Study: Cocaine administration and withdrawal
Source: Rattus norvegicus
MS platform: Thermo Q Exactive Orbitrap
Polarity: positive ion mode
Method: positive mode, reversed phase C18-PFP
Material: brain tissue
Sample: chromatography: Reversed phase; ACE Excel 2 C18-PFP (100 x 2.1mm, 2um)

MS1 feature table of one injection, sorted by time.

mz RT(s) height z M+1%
170.9 186 1.0e5 - -
156.1 186 9.6e4 - -
976.1 186 8.7e4 1 76
628.9 186 6.3e4 - -
774.1 186 6.2e4 - -
662.1 186 6.2e4 - -
879.2 186 5.9e4 - -
588.0 186 4.9e4 - -
711.5 186 4.3e4 - -
664.2 186 4.2e4 - -
284.0 186 3.7e4 - -
739.3 186 3.4e4 - -
681.7 186 3.0e4 - -
273.2 186 2.8e4 - -
454.9 186 1.2e5 1 21
138.2 186 9.6e4 - -
815.0 186 9.6e4 - -
810.3 186 6.7e4 - -
773.3 186 6.1e4 - -
348.2 186 5.8e4 1 19
785.4 186 5.7e4 - -
638.7 186 5.1e4 - -
659.5 186 4.3e4 - -
565.3 186 4.2e4 - -
817.0 186 4.0e4 - -
968.6 186 3.6e4 - -
862.8 186 3.4e4 - -
778.8 186 3.4e4 - -
746.4 186 3.2e4 - -
285.1 186 3.1e4 - -
277.1 186 3.0e4 - -
792.2 186 2.8e4 - -
823.9 187 8.3e4 - -
567.7 187 7.8e4 - -
798.5 187 5.5e4 - -
731.9 187 4.8e4 - -
660.2 187 4.7e4 - -
850.6 187 3.8e4 1 70
636.3 187 3.6e4 - -
890.1 187 2.8e4 - -
